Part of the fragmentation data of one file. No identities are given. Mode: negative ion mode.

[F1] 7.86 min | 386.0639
289.9855  9 / 254.0305  20 / 229.9303  9 / 196.0750  9 / 172.0215  100 / 149.0375  10 / 117.0153  9 / 61.9844  30 / 59.0098  10

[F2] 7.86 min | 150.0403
124.1633  4 / 61.9866  100 / 45.9932  4

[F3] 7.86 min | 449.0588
367.0459  75 / 367.0378  24 / 314.8869  21 / 282.0794  100 / 263.9785  21 / 254.0327  24 / 225.0169  21 / 138.9627  21 / 59.0109  50

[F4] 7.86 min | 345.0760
61.9855  100 / 59.0141  5

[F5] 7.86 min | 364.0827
282.0794  23 / 172.0178  2 / 150.0378  100 / 133.0109  6 / 61.9866  6 / 59.0109  2

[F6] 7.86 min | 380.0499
282.0770  75 / 260.0406  21 / 248.0044  75 / 219.9277  21 / 150.0429  100 / 150.0360  24 / 102.0668  21 / 87.0051  21

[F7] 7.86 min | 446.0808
383.0403  40 / 326.1671  17 / 282.0841  100 / 278.9494  17 / 238.1138  17 / 160.0359  17 / 150.0326  20 / 61.9888  40

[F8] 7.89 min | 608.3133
608.3082  33 / 507.1871  4 / 478.2859  36 / 435.2452  100 / 281.2458  17 / 183.0705  4 / 152.9908  55 / 152.9856  8 / 129.0283  4 / 129.0156  17 / 85.0247  8 / 78.9557  4

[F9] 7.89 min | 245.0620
185.1472  6 / 166.9818  6 / 160.0624  6 / 148.9723  15 / 130.0470  27 / 116.9500  22 / 112.0337  21 / 104.0307  6 / 98.0573  11 / 86.0575  6 / 74.0224  100 / 71.0472  6 / 61.9865  95 / 59.0098  78

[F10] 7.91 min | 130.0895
84.0840  100

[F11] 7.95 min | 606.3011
606.2997  33 / 516.3057  2 / 476.2755  37 / 433.2310  100 / 279.2285  18 / 171.0055  4 / 152.9926  82 / 129.0188  33 / 78.9558  2

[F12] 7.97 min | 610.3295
610.3306  27 / 592.3102  2 / 520.3460  2 / 480.2977  23 / 437.2613  100 / 283.2611  3 / 172.0546  2 / 152.9926  33 / 152.9839  4 / 129.0155  30

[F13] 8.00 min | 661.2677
661.2698  100 / 433.2276  10 / 428.9455  2 / 171.0016  16 / 152.9925  8 / 152.9821  2

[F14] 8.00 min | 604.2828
604.2835  15 / 474.2565  35 / 474.2259  3 / 431.2211  100 / 429.8499  3 / 277.2134  15 / 277.2040  3 / 171.0072  3 / 152.9874  54 / 129.0155  64 / 85.0285  6

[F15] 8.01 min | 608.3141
590.2969  3 / 518.3250  3 / 478.2886  44 / 435.2449  100 / 281.2456  14 / 152.9925  43 / 129.0155  33 / 78.9569  2

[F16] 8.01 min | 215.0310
147.0995  20 / 131.0825  24 / 116.9423  24 / 97.0677  20 / 71.0129  24 / 59.0474  24 / 59.0162  100 / 43.0162  20

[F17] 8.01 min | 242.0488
61.9865  100

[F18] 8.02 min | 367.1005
367.0969  17 / 282.0864  11 / 277.0662  28 / 217.0471  6 / 203.0392  6 / 187.0364  42 / 169.0260  17 / 157.0311  11 / 150.0343  6 / 115.0160  17 / 113.0206  17 / 97.0251  6 / 59.0109  100 / 42.9979  6

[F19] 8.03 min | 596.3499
596.3497  20 / 578.3528  5 / 466.3215  18 / 423.2809  100 / 152.9891  3 / 129.0187  13 / 119.0456  2

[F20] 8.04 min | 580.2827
580.2808  27 / 562.2771  5 / 490.2992  5 / 476.2781  5 / 450.2562  34 / 407.2197  83 / 405.9297  5 / 253.2148  23 / 238.0314  2 / 171.0035  10 / 152.9908  100 / 129.0171  62 / 78.9545  5 / 59.0131  2

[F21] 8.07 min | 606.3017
588.2876  2 / 562.3168  3 / 516.3051  2 / 476.2749  50 / 433.2364  100 / 279.2258  8 / 190.0687  2 / 172.0600  2 / 152.9942  47 / 129.0155  29

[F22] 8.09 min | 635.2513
635.2480  100 / 633.2446  4 / 573.2857  7 / 543.1762  4 / 477.2676  4 / 463.2663  7 / 448.9532  4 / 407.2168  55 / 407.2055  11 / 170.9998  15 / 152.9977  15 / 152.9890  7 / 75.0046  3 / 61.9877  4

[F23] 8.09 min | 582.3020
582.3035  47 / 564.2915  3 / 492.3111  3 / 452.2709  35 / 409.2322  100 / 255.2281  26 / 171.0035  3 / 152.9942  93 / 129.0187  12 / 85.0298  3 / 78.9532  3

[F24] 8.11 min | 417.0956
61.9867  100

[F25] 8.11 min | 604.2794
604.2794  63 / 586.2643  13 / 514.3175  3 / 514.2825  3 / 474.2560  48 / 431.2177  100 / 277.2108  7 / 190.0686  3 / 172.0599  4 / 152.9959  52 / 129.0170  37 / 85.0259  3 / 78.9569  3

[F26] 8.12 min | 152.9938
152.9925  3 / 78.9582  100 / 72.9880  3 / 45.9903  6 / 43.0172  3

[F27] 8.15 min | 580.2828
578.4364  3 / 450.2587  14 / 432.0309  2 / 407.2193  100 / 405.9208  6 / 172.0581  6 / 152.9958  21 / 152.9889  3 / 129.0154  8 / 78.9556  3

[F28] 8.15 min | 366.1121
284.0880  7 / 251.9658  7 / 204.0273  8 / 186.0449  16 / 172.0261  100 / 168.0397  8 / 165.1333  7 / 150.0436  16 / 150.0332  8 / 107.0303  7 / 59.0140  8

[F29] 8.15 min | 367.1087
277.0752  77 / 205.0491  100 / 187.0400  98 / 169.0240  12 / 157.0273  20 / 145.0326  6 / 115.0174  83 / 113.0189  37 / 95.0095  6 / 89.0240  9 / 85.0284  6 / 71.0106  15 / 61.9865  6 / 59.0130  33

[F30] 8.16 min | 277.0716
248.1037  43 / 187.0344  100 / 183.0495  49 / 176.9305  43 / 127.0138  49 / 115.0176  100 / 115.0100  49 / 96.9588  49 / 71.0071  49 / 59.0099  100 / 55.0146  43

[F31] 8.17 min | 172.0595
100.0796  12 / 88.0434  100 / 81.0199  10

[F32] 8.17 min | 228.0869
61.9854  100

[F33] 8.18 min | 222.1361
59.0109  100

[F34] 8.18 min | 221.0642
161.0334  7 / 87.0381  7 / 83.0111  8 / 73.0302  8 / 61.9857  8 / 59.0144  100 / 55.0200  8 / 43.0202  8

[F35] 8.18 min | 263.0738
222.9719  100 / 211.9699  43 / 101.0221  43 / 59.0207  49 / 59.0089  49

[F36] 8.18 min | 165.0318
149.0118  18 / 132.9866  6 / 118.9661  6 / 118.9630  6 / 106.9822  12 / 79.9563  100 / 74.9914  18 / 60.0415  5 / 51.0290  5

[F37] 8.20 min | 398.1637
218.1003  100 / 146.0788  45 / 88.0380  83 / 71.0129  3

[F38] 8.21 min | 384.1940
218.0982  52 / 146.0771  28 / 88.0367  100 / 71.0118  7 / 61.9843  6

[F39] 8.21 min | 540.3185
316.0580  4 / 283.9273  3 / 240.0791  4 / 218.1004  100 / 88.0406  8

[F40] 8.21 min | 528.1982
219.1084  6 / 218.0982  100 / 146.0856  4 / 88.0406  6

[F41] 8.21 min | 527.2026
437.0939  24 / 346.8624  21 / 187.0383  21 / 172.0619  100 / 155.0699  21

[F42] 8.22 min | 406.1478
406.1464  10 / 324.9436  4 / 278.0239  4 / 262.0529  10 / 244.0953  100 / 226.0846  26 / 219.0957  4 / 137.0225  4 / 101.0232  4 / 89.0187  10 / 81.0311  4

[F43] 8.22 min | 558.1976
497.9273  4 / 366.9059  4 / 218.0963  100 / 218.0921  19 / 146.0754  5 / 138.0627  4 / 88.0393  14 / 88.0328  5

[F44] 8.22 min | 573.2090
309.0804  3 / 263.0695  3 / 245.0699  2 / 221.0587  14 / 218.1003  100 / 179.0492  3 / 146.0754  2 / 88.0380  11

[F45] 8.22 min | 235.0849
164.0775  8 / 154.0563  100 / 152.9872  16 / 151.0205  8 / 147.0061  8 / 137.0391  16 / 122.0462  8 / 110.0703  24 / 110.0659  8 / 81.0526  8 / 81.0412  16 / 78.9644  8 / 61.9843  40 / 59.0130  32

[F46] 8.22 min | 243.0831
225.1371  7 / 181.1565  15 / 166.0823  7 / 116.9441  7 / 112.9760  7 / 68.9929  7 / 61.9866  100 / 59.0121  38 / 57.0318  7 / 55.0188  7 / 41.9946  7

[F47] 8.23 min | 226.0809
127.0468  100 / 109.0452  88 / 60.0174  100

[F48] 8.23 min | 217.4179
152.0655  3 / 146.0771  74 / 130.0854  8 / 116.0686  4 / 99.0420  43 / 88.0406  85 / 71.0520  100 / 71.0142  20 / 59.0130  16 / 44.0121  20 / 41.9991  4

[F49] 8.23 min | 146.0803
131.0408  8 / 61.9876  100 / 42.0018  18

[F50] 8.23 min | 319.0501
244.9708  88 / 218.0939  100 / 195.0014  88 / 151.0721  88 / 146.0787  100 / 120.0149  88 / 87.0089  100 / 87.0037  100 / 72.9891  100 / 59.0173  100 / 59.0119  100

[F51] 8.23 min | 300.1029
240.0835  13 / 224.0224  13 / 224.0203  6 / 218.1045  13 / 146.0771  100 / 138.0165  19 / 138.0099  6 / 88.0367  97 / 61.9877  6 / 59.0130  19

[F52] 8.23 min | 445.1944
226.0809  100 / 225.0947  9 / 218.0942  19 / 88.0341  9 / 78.9158  5 / 61.9854  5

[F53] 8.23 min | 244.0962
198.0819  12 / 172.0729  70 / 160.0589  12 / 116.9470  12 / 63.9908  28 / 61.9865  100 / 61.9821  14 / 45.9913  28

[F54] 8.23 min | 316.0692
256.2331  100 / 255.2167  20 / 229.1393  17 / 213.9965  80 / 196.0453  17 / 168.0477  17 / 156.9711  20 / 146.0754  40 / 141.9872  17 / 88.0327  20 / 61.9887  40 / 59.0152  40 / 59.0087  20

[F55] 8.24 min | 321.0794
303.0623  35 / 273.0479  15 / 260.0634  70 / 225.0908  100 / 225.0845  17 / 202.9875  15 / 182.9151  17 / 140.9863  17 / 88.0396  17 / 61.9890  35

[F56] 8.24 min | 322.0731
304.0594  26 / 286.0542  17 / 260.0586  32 / 240.0835  14 / 232.0454  17 / 226.0809  100 / 210.0721  10 / 188.0335  7 / 182.0865  7 / 172.0784  7 / 138.0132  17 / 138.0083  7 / 71.0106  7 / 42.9979  3

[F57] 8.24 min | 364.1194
244.0976  67 / 244.0779  16 / 226.0869  50 / 207.9684  14 / 172.0727  100 / 160.0711  14 / 61.9887  33

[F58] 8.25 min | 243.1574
225.1452  12 / 197.0899  5 / 181.1525  12 / 171.0860  18 / 137.0556  5 / 112.9802  18 / 97.0623  5 / 68.9882  6 / 61.9854  100 / 59.0141  24 / 59.0087  6 / 41.9982  12

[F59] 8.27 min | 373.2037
329.8614  4 / 329.1840  9 / 285.1839  5 / 228.1677  4 / 223.0281  4 / 129.0999  4 / 115.0190  4 / 91.0155  4 / 74.0248  7 / 73.0359  4 / 61.9854  72 / 59.0119  100

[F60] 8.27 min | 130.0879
97.9281  100 / 82.0357  100 / 72.9903  83 / 61.9843  100
